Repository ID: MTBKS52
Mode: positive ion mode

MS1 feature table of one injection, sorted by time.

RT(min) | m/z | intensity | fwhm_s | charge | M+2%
8.00 | 102.013 | 1.2e1 | 6 | - | -
8.01 | 115.965 | 1.8e1 | 5 | - | -
8.03 | 154.996 | 1.7e1 | 13 | - | -
8.04 | 301.252 | 2.2e1 | 4 | - | -
8.05 | 549.308 | 5.5e1 | 7 | 1 | 13
8.05 | 531.288 | 1.3e1 | 4 | - | -
8.06 | 638.245 | 2.3e1 | 9 | - | -
8.06 | 184.992 | 1.2e1 | 6 | - | -
8.07 | 100.510 | 1.7e1 | 14 | - | -
8.07 | 154.991 | 1.7e1 | 5 | - | -
8.08 | 117.959 | 1.1e1 | 4 | - | -
8.10 | 171.999 | 1.7e1 | 7 | - | -
8.11 | 115.968 | 1.7e1 | 14 | - | -
8.11 | 114.973 | 1.5e1 | 4 | - | -
8.13 | 236.949 | 1.1e1 | 6 | - | -
8.17 | 111.984 | 2.6e1 | 4 | - | -
8.17 | 143.967 | 1.2e1 | 2 | - | -
8.17 | 113.017 | 1.0e1 | 6 | - | -
8.18 | 158.005 | 3.6e1 | 33 | - | -
8.18 | 139.989 | 2.4e1 | 2 | - | -
8.18 | 169.979 | 1.6e1 | 3 | - | -
8.19 | 159.971 | 1.5e1 | 11 | - | -
8.20 | 241.890 | 1.6e1 | 10 | - | -
8.21 | 130.013 | 1.7e1 | 9 | - | -
8.25 | 111.987 | 2.4e1 | 16 | - | -
8.25 | 143.968 | 1.2e1 | 7 | - | -
8.25 | 112.018 | 4.2e1 | 77 | - | -
8.26 | 169.983 | 1.7e1 | 4 | - | -
8.26 | 236.942 | 1.0e1 | 5 | - | -
8.27 | 130.007 | 1.1e1 | 3 | - | -
8.29 | 159.967 | 1.9e1 | 6 | - | -
8.29 | 139.990 | 1.6e1 | 6 | - | -
8.30 | 139.995 | 1.8e1 | 5 | - | -
8.30 | 171.996 | 1.2e1 | 4 | - | -
8.31 | 141.965 | 4.5e1 | 9 | - | -
8.31 | 158.009 | 2.3e1 | 9 | - | -
8.33 | 228.201 | 3.3e1 | 8 | - | -
8.33 | 241.886 | 1.5e1 | 4 | - | -
8.33 | 145.934 | 1.4e1 | 10 | - | -
8.34 | 112.961 | 1.9e1 | 10 | - | -
8.35 | 228.198 | 3.3e1 | 7 | - | -
8.35 | 241.892 | 1.3e1 | 5 | - | -
8.36 | 153.989 | 9.1e0 | 7 | - | -
8.37 | 114.973 | 1.2e1 | 4 | - | -
8.39 | 115.967 | 2.1e1 | 7 | - | -
8.39 | 111.521 | 1.9e1 | 3 | - | -
8.39 | 159.966 | 1.8e1 | 6 | - | -
8.39 | 172.000 | 1.2e1 | 5 | - | -
8.40 | 111.983 | 2.6e1 | 5 | - | -
8.41 | 156.972 | 1.8e1 | 7 | - | -
8.43 | 172.000 | 1.2e1 | 5 | - | -
8.43 | 117.942 | 1.0e1 | 5 | - | -
8.46 | 143.040 | 9.1e0 | 6 | - | -
8.46 | 112.519 | 9.1e0 | 12 | - | -
8.47 | 171.995 | 1.5e1 | 10 | - | -
8.47 | 115.970 | 2.0e1 | 3 | - | -
8.48 | 113.016 | 1.0e1 | 17 | - | -
8.49 | 186.963 | 5.3e1 | 8 | - | -
8.49 | 184.986 | 1.4e1 | 5 | - | -
8.50 | 111.988 | 2.4e1 | 4 | - | -
8.50 | 145.934 | 1.4e1 | 3 | - | -
8.52 | 140.993 | 9.4e0 | 5 | - | -
8.56 | 139.992 | 2.8e1 | 15 | - | -
8.57 | 102.015 | 1.1e1 | 5 | - | -
8.58 | 114.970 | 1.4e1 | 5 | - | -
8.58 | 158.008 | 2.3e1 | 5 | - | -
8.58 | 169.981 | 1.7e1 | 12 | - | -
8.60 | 171.998 | 1.5e1 | 4 | - | -
8.61 | 112.017 | 4.2e1 | 10 | - | -
8.63 | 115.968 | 2.3e1 | 7 | - | -
8.65 | 145.932 | 2.0e1 | 6 | - | -
8.67 | 186.964 | 5.1e1 | 4 | - | -
8.67 | 112.967 | 1.5e1 | 4 | - | -
8.67 | 114.972 | 1.4e1 | 6 | - | -
8.69 | 143.964 | 1.7e1 | 8 | - | -
8.70 | 100.510 | 2.2e1 | 12 | - | -
8.70 | 102.014 | 1.0e1 | 8 | - | -
8.71 | 130.012 | 1.4e1 | 9 | - | -
8.71 | 112.523 | 1.0e1 | 5 | - | -
8.74 | 241.885 | 1.7e1 | 5 | - | -
8.81 | 112.962 | 1.7e1 | 7 | - | -
8.82 | 186.961 | 5.5e1 | 23 | - | -
8.82 | 171.997 | 1.6e1 | 4 | - | -
8.85 | 111.987 | 2.6e1 | 36 | - | -
8.87 | 154.994 | 2.1e1 | 15 | - | -
8.88 | 241.891 | 1.9e1 | 6 | - | -
8.88 | 143.964 | 1.6e1 | 6 | - | -
8.89 | 137.988 | 1.0e1 | 6 | - | -
8.90 | 139.992 | 2.2e1 | 12 | - | -
8.90 | 182.986 | 1.3e1 | 3 | - | -
8.90 | 113.016 | 9.6e0 | 6 | - | -
8.90 | 111.524 | 1.5e1 | 5 | - | -
8.90 | 102.018 | 1.1e1 | 4 | - | -
8.92 | 130.009 | 1.9e1 | 16 | - | -
8.93 | 128.952 | 4.8e1 | 6 | - | -
8.93 | 158.006 | 2.4e1 | 5 | - | -
8.94 | 159.970 | 1.5e1 | 4 | - | -
8.96 | 130.013 | 1.7e1 | 14 | - | -
8.96 | 112.967 | 1.3e1 | 3 | - | -
8.99 | 433.243 | 4.2e1 | 5 | - | -
9.00 | 419.235 | 2.9e1 | 8 | - | -
9.01 | 111.521 | 1.7e1 | 11 | - | -
9.01 | 159.968 | 1.4e1 | 4 | - | -
9.01 | 110.020 | 3.0e1 | 53 | - | -
9.02 | 154.991 | 2.3e1 | 3 | - | -
9.02 | 267.126 | 2.1e1 | 7 | - | -
9.05 | 488.266 | 1.5e1 | 4 | - | -
9.05 | 154.995 | 1.2e1 | 3 | - | -
9.06 | 474.254 | 2.4e1 | 8 | - | -
9.07 | 145.932 | 1.4e1 | 3 | - | -
9.07 | 156.971 | 1.0e1 | 6 | - | -
9.07 | 112.522 | 1.4e1 | 5 | - | -
9.07 | 258.898 | 1.3e1 | 5 | - | -
9.08 | 409.163 | 4.3e1 | 9 | - | -
9.08 | 486.100 | 1.4e1 | 4 | - | -
9.12 | 158.009 | 2.8e1 | 11 | - | -
9.12 | 172.001 | 1.6e1 | 9 | - | -
9.12 | 100.510 | 2.0e1 | 27 | - | -
9.12 | 425.145 | 1.5e1 | 7 | - | -
9.13 | 389.191 | 2.0e1 | 6 | - | -
9.15 | 158.005 | 2.2e1 | 5 | - | -
9.15 | 139.991 | 2.2e1 | 11 | - | -
9.15 | 241.889 | 1.7e1 | 9 | - | -
9.15 | 112.517 | 1.1e1 | 4 | - | -
9.16 | 186.960 | 4.6e1 | 7 | - | -
9.16 | 130.009 | 1.4e1 | 5 | - | -
9.16 | 171.996 | 1.4e1 | 6 | - | -
9.16 | 113.016 | 1.1e1 | 9 | - | -
9.17 | 139.987 | 2.0e1 | 7 | - | -
9.17 | 156.967 | 1.2e1 | 6 | - | -
9.18 | 154.990 | 1.8e1 | 9 | - | -
9.18 | 409.163 | 5.1e1 | 5 | - | -
9.18 | 115.968 | 2.2e1 | 38 | - | -
9.19 | 130.013 | 2.0e1 | 4 | - | -
9.20 | 486.093 | 1.1e1 | 6 | - | -
9.21 | 433.245 | 4.4e1 | 10 | - | -
9.23 | 409.168 | 5.2e1 | 4 | - | -
9.23 | 404.209 | 3.0e1 | 6 | - | -
9.23 | 121.068 | 2.6e1 | 5 | - | -
9.23 | 420.229 | 1.2e1 | 2 | - | -
9.23 | 303.887 | 1.1e1 | 10 | - | -
9.23 | 186.966 | 5.1e1 | 5 | - | -
9.23 | 474.250 | 2.7e1 | 4 | - | -
9.24 | 105.072 | 4.5e1 | 12 | - | -
9.24 | 434.252 | 1.0e1 | 6 | - | -
9.27 | 143.970 | 1.7e1 | 5 | - | -
9.28 | 169.975 | 1.4e1 | 3 | - | -
9.28 | 258.887 | 1.2e1 | 4 | - | -
9.28 | 112.517 | 1.0e1 | 7 | - | -
9.29 | 100.511 | 1.7e1 | 8 | - | -
9.30 | 145.936 | 1.4e1 | 10 | - | -
9.30 | 114.973 | 1.3e1 | 4 | - | -
9.31 | 432.230 | 1.2e1 | 3 | - | -
9.34 | 128.955 | 4.8e1 | 21 | - | -
9.34 | 111.984 | 1.9e1 | 5 | - | -
9.34 | 115.968 | 1.6e1 | 3 | - | -
9.35 | 241.887 | 1.8e1 | 13 | - | -
9.35 | 156.975 | 1.5e1 | 4 | - | -
9.36 | 100.508 | 1.9e1 | 3 | - | -
9.39 | 114.972 | 1.2e1 | 4 | - | -
9.40 | 186.961 | 4.3e1 | 14 | - | -
9.40 | 169.981 | 1.9e1 | 9 | - | -
9.43 | 165.990 | 1.0e1 | 12 | - | -
9.44 | 102.013 | 1.1e1 | 8 | - | -
9.45 | 241.891 | 2.0e1 | 9 | - | -
9.45 | 115.968 | 2.3e1 | 6 | - | -
9.46 | 141.960 | 4.5e1 | 8 | - | -
9.46 | 184.990 | 1.5e1 | 3 | - | -
9.46 | 140.998 | 1.1e1 | 4 | - | -
9.50 | 111.522 | 2.0e1 | 39 | - | -
9.51 | 141.966 | 4.2e1 | 3 | - | -
9.51 | 139.991 | 2.3e1 | 10 | - | -
9.51 | 158.008 | 2.2e1 | 18 | - | -
9.52 | 258.888 | 1.6e1 | 7 | - | -
9.52 | 117.961 | 1.1e1 | 3 | - | -
9.53 | 186.964 | 4.7e1 | 8 | - | -
9.53 | 101.072 | 9.1e0 | 4 | - | -
9.54 | 186.960 | 5.2e1 | 19 | - | -
9.54 | 100.508 | 2.0e1 | 7 | - | -
9.55 | 159.968 | 1.6e1 | 3 | - | -
9.56 | 112.519 | 1.4e1 | 15 | - | -
9.60 | 140.994 | 1.2e1 | 4 | - | -
9.61 | 112.960 | 1.5e1 | 8 | - | -
9.61 | 156.970 | 1.3e1 | 4 | - | -
9.62 | 113.017 | 1.3e1 | 9 | - | -
9.64 | 139.992 | 3.0e1 | 6 | - | -
9.64 | 241.885 | 1.6e1 | 4 | - | -
9.64 | 182.990 | 1.6e1 | 7 | - | -
9.65 | 114.972 | 1.0e1 | 6 | - | -
9.65 | 112.955 | 9.1e0 | 6 | - | -
9.66 | 172.000 | 1.2e1 | 5 | - | -
9.70 | 130.011 | 1.6e1 | 9 | - | -
9.70 | 1179.647 | 1.4e1 | 3 | - | -
9.71 | 128.954 | 5.2e1 | 11 | - | -
9.71 | 143.966 | 2.2e1 | 6 | - | -
9.71 | 112.517 | 1.4e1 | 2 | - | -
9.71 | 953.295 | 1.2e1 | 4 | - | -
9.73 | 141.965 | 3.6e1 | 7 | - | -
9.73 | 953.501 | 1.4e1 | 5 | 1 | -
9.74 | 943.902 | 1.2e1 | 3 | - | -
9.76 | 102.013 | 9.7e0 | 5 | - | -
9.77 | 1191.636 | 1.1e1 | 9 | - | -
9.77 | 1191.385 | 1.1e1 | 4 | - | -
9.77 | 1179.875 | 1.1e1 | 3 | - | -
9.78 | 112.958 | 1.3e1 | 4 | - | -
9.80 | 1179.904 | 1.3e1 | 5 | - | -
9.82 | 184.987 | 1.8e1 | 8 | - | -
9.83 | 112.961 | 1.3e1 | 3 | - | -
9.83 | 114.974 | 1.1e1 | 14 | - | -
9.83 | 113.018 | 1.4e1 | 9 | - | -
9.83 | 1191.654 | 1.2e1 | 6 | - | -
9.84 | 141.988 | 1.3e1 | 5 | - | -
9.84 | 943.914 | 1.1e1 | 5 | 1 | -
9.85 | 111.522 | 1.9e1 | 5 | - | -
9.86 | 111.988 | 1.8e1 | 5 | - | -
9.86 | 953.516 | 9.7e0 | 4 | - | -
9.87 | 169.983 | 1.5e1 | 12 | - | -
9.88 | 100.511 | 1.9e1 | 10 | - | -
9.88 | 140.961 | 1.0e1 | 4 | - | -
9.89 | 141.961 | 4.4e1 | 6 | - | -
9.89 | 128.956 | 3.9e1 | 5 | - | -
9.90 | 158.005 | 2.4e1 | 11 | - | -
9.90 | 159.974 | 1.4e1 | 3 | - | -
9.90 | 1179.630 | 1.3e1 | 6 | - | -
9.91 | 112.960 | 1.3e1 | 7 | - | -
9.91 | 943.499 | 1.0e1 | 3 | - | -
9.91 | 102.013 | 9.1e0 | 5 | - | -
9.92 | 1179.890 | 1.0e1 | 4 | - | -
9.94 | 460.272 | 1.6e1 | 7 | - | -
9.94 | 943.700 | 1.1e1 | 3 | - | -
9.95 | 130.013 | 1.3e1 | 3 | - | -
9.95 | 165.991 | 1.1e1 | 11 | - | -
9.97 | 183.087 | 1.7e1 | 7 | - | -
9.97 | 145.935 | 9.9e0 | 3 | - | -
9.98 | 115.970 | 2.0e1 | 5 | - | -
10.01 | 143.963 | 2.1e1 | 5 | - | -
10.01 | 141.001 | 1.0e1 | 5 | - | -
10.04 | 130.011 | 1.7e1 | 10 | - | -
10.04 | 112.521 | 1.1e1 | 9 | - | -
10.05 | 182.981 | 1.5e1 | 5 | - | -
10.05 | 115.966 | 2.6e1 | 19 | - | -
10.05 | 139.990 | 2.2e1 | 3 | - | -
10.05 | 154.985 | 1.5e1 | 5 | - | -
10.08 | 143.961 | 1.3e1 | 6 | - | -
10.10 | 141.963 | 4.4e1 | 15 | - | -
10.11 | 117.964 | 1.0e1 | 3 | - | -
10.13 | 111.982 | 1.6e1 | 3 | - | -
10.13 | 142.993 | 1.0e1 | 6 | - | -
10.15 | 145.929 | 9.9e0 | 4 | - | -
10.16 | 128.954 | 4.8e1 | 41 | - | -
10.16 | 186.959 | 4.6e1 | 9 | - | -
10.16 | 360.314 | 2.1e1 | 3 | - | -
10.16 | 140.999 | 1.1e1 | 6 | - | -
10.16 | 111.521 | 2.0e1 | 28 | - | -
10.16 | 149.961 | 9.1e0 | 3 | - | -
10.19 | 113.015 | 1.7e1 | 4 | - | -
10.20 | 366.144 | 3.1e1 | 13 | 2 | -
10.20 | 660.368 | 3.0e1 | 6 | - | -
10.20 | 346.305 | 2.4e1 | 8 | - | -
10.20 | 367.648 | 2.0e1 | 8 | - | -
10.21 | 731.291 | 3.4e1 | 12 | 1 | -
10.21 | 415.209 | 2.6e1 | 5 | - | -
10.21 | 498.315 | 2.5e1 | 6 | - | -
10.21 | 368.150 | 2.5e1 | 6 | - | -
10.22 | 415.217 | 2.4e1 | 4 | - | -
10.22 | 111.988 | 1.8e1 | 7 | - | -
10.22 | 706.319 | 1.2e1 | 4 | - | -
10.22 | 569.243 | 1.1e1 | 3 | - | -
10.22 | 102.018 | 9.1e0 | 5 | - | -
10.22 | 699.355 | 5.3e1 | 7 | - | -
10.22 | 182.984 | 1.6e1 | 3 | - | -
10.22 | 112.964 | 1.6e1 | 4 | - | -
10.22 | 135.117 | 1.3e1 | 7 | - | -
10.23 | 360.315 | 2.8e1 | 8 | - | -
10.23 | 701.356 | 1.5e1 | 4 | - | -
10.23 | 114.970 | 1.2e1 | 4 | - | -
10.24 | 678.369 | 1.0e1 | 5 | - | -
10.25 | 186.964 | 4.2e1 | 5 | - | -
10.25 | 515.329 | 2.0e1 | 14 | - | -
10.25 | 169.979 | 1.6e1 | 5 | - | -
10.26 | 115.968 | 2.4e1 | 21 | - | -
10.27 | 191.188 | 1.0e1 | 7 | - | -
10.27 | 367.151 | 4.7e1 | 7 | - | -
10.27 | 141.965 | 3.6e1 | 7 | - | -
10.27 | 139.993 | 2.2e1 | 6 | - | -
10.27 | 111.520 | 1.9e1 | 6 | - | -
10.28 | 135.120 | 1.1e1 | 4 | - | -
10.29 | 154.994 | 1.2e1 | 3 | - | -
10.30 | 346.296 | 2.6e1 | 8 | - | -
10.30 | 700.365 | 2.1e1 | 9 | - | -
10.30 | 182.979 | 1.5e1 | 5 | - | -
10.30 | 112.519 | 1.4e1 | 5 | - | -
10.32 | 477.282 | 2.2e1 | 11 | 1 | -
10.33 | 111.987 | 2.0e1 | 7 | - | -
10.33 | 112.960 | 1.3e1 | 3 | - | -
10.33 | 730.300 | 5.1e1 | 4 | - | -
10.33 | 186.961 | 4.1e1 | 3 | - | -
10.34 | 368.146 | 2.8e1 | 4 | 2 | -
10.34 | 111.523 | 2.1e1 | 4 | - | -
10.34 | 696.410 | 9.1e0 | 5 | - | -
10.35 | 335.264 | 4.1e1 | 4 | - | -
10.37 | 111.982 | 1.9e1 | 3 | - | -
10.37 | 701.344 | 1.6e1 | 6 | - | -
10.37 | 130.013 | 1.4e1 | 8 | - | -
10.37 | 678.393 | 1.2e1 | 2 | - | -
10.38 | 677.377 | 2.9e1 | 15 | - | -
10.38 | 143.961 | 2.1e1 | 2 | - | -
10.38 | 492.268 | 1.5e1 | 5 | - | -
10.38 | 159.967 | 1.1e1 | 3 | - | -
10.38 | 135.119 | 9.8e0 | 3 | - | -
10.38 | 241.887 | 1.7e1 | 7 | - | -
10.39 | 158.007 | 2.4e1 | 22 | - | -
10.40 | 366.653 | 1.1e1 | 4 | - | -
10.42 | 115.965 | 2.2e1 | 10 | - | -
10.42 | 112.523 | 1.1e1 | 5 | - | -
10.43 | 186.961 | 4.5e1 | 2 | - | -
10.45 | 366.151 | 3.1e1 | 18 | - | -
10.46 | 261.223 | 4.8e1 | 7 | - | -
10.46 | 141.965 | 3.7e1 | 4 | - | -
10.46 | 706.340 | 1.8e1 | 4 | - | -
10.46 | 366.647 | 1.5e1 | 8 | - | -
10.47 | 515.320 | 3.1e1 | 8 | - | -
10.48 | 335.263 | 5.4e1 | 6 | - | -
10.48 | 139.990 | 2.9e1 | 20 | - | -
10.48 | 367.654 | 2.6e1 | 10 | - | -
10.49 | 113.015 | 1.3e1 | 16 | - | -
10.49 | 169.983 | 1.0e1 | 7 | - | -
10.51 | 154.998 | 1.1e1 | 4 | - | -
10.52 | 130.009 | 1.5e1 | 4 | - | -
10.53 | 111.984 | 1.6e1 | 8 | - | -
10.53 | 101.073 | 1.0e1 | 8 | - | -
10.54 | 130.972 | 3.2e1 | 6 | - | -
10.55 | 186.960 | 3.6e1 | 4 | - | -
10.55 | 521.293 | 1.2e1 | 5 | - | -
10.55 | 367.144 | 2.5e1 | 4 | - | -
10.55 | 112.519 | 1.2e1 | 6 | - | -
10.55 | 677.360 | 1.0e1 | 4 | - | -
10.59 | 102.016 | 1.4e1 | 4 | - | -
10.59 | 659.373 | 1.3e1 | 6 | - | -
10.59 | 366.144 | 9.1e0 | 3 | - | -
10.60 | 335.259 | 4.7e1 | 11 | - | -
10.60 | 140.993 | 1.5e1 | 6 | - | -
10.60 | 336.268 | 1.3e1 | 8 | - | -
10.60 | 117.957 | 1.1e1 | 3 | - | -
10.60 | 145.933 | 1.1e1 | 3 | - | -
10.60 | 700.350 | 1.8e1 | 9 | - | -
10.60 | 309.212 | 1.0e1 | 4 | - | -
10.61 | 111.520 | 2.1e1 | 9 | - | -
10.61 | 497.326 | 1.6e1 | 4 | - | -
10.62 | 241.890 | 1.8e1 | 8 | - | -
10.64 | 110.020 | 3.9e1 | 61 | - | -
10.64 | 112.960 | 1.3e1 | 9 | - | -
10.64 | 452.236 | 9.1e0 | 5 | - | -
10.66 | 143.963 | 2.1e1 | 5 | - | -
10.66 | 101.074 | 9.1e0 | 3 | - | -
10.68 | 368.146 | 1.6e1 | 7 | - | -
10.69 | 158.009 | 2.0e1 | 7 | - | -
10.70 | 130.969 | 3.2e1 | 20 | - | -
10.71 | 111.984 | 2.2e1 | 6 | - | -
10.71 | 595.281 | 1.4e1 | 5 | - | -
10.71 | 100.014 | 1.2e1 | 3 | - | -
10.72 | 700.372 | 2.6e1 | 4 | - | -
10.72 | 367.145 | 2.6e1 | 9 | - | -
10.72 | 241.890 | 1.9e1 | 4 | - | -
10.72 | 111.988 | 1.4e1 | 7 | - | -
10.72 | 112.517 | 1.3e1 | 3 | - | -
10.73 | 699.355 | 5.0e1 | 5 | - | -
10.73 | 731.295 | 2.8e1 | 9 | 1 | -
10.73 | 366.142 | 9.1e0 | 4 | - | -
10.74 | 367.154 | 2.7e1 | 6 | - | -
10.74 | 169.981 | 1.5e1 | 6 | - | -
10.74 | 515.322 | 1.4e1 | 3 | - | -
10.76 | 143.965 | 1.8e1 | 3 | - | -
10.77 | 186.961 | 3.7e1 | 18 | - | -
10.77 | 130.011 | 1.5e1 | 7 | - | -
10.77 | 142.993 | 1.1e1 | 5 | - | -
10.78 | 335.263 | 2.2e1 | 3 | - | -
10.78 | 184.988 | 1.9e1 | 4 | - | -
10.80 | 141.962 | 4.4e1 | 21 | - | -
10.81 | 139.991 | 3.5e1 | 25 | - | -
10.82 | 128.956 | 3.0e1 | 10 | - | -
10.82 | 115.968 | 2.4e1 | 12 | - | -
10.82 | 159.970 | 1.2e1 | 6 | - | -
10.83 | 111.521 | 2.5e1 | 21 | - | -
10.84 | 143.961 | 2.3e1 | 10 | - | -
10.84 | 102.014 | 9.3e0 | 8 | - | -
10.85 | 278.222 | 2.8e1 | 6 | - | -
10.85 | 184.989 | 2.6e1 | 12 | - | -
10.85 | 113.015 | 1.6e1 | 16 | - | -
10.87 | 519.330 | 4.1e1 | 8 | - | -
10.88 | 128.952 | 3.5e1 | 5 | - | -
10.88 | 112.519 | 1.9e1 | 7 | - | -
10.89 | 158.004 | 2.1e1 | 12 | - | -
10.90 | 145.930 | 1.1e1 | 3 | - | -
10.91 | 130.972 | 2.8e1 | 7 | - | -
10.92 | 128.955 | 3.3e1 | 9 | - | -
10.93 | 101.074 | 1.1e1 | 8 | - | -
10.95 | 158.010 | 1.9e1 | 2 | - | -
10.95 | 165.991 | 1.1e1 | 5 | - | -
10.96 | 111.986 | 1.5e1 | 4 | - | -
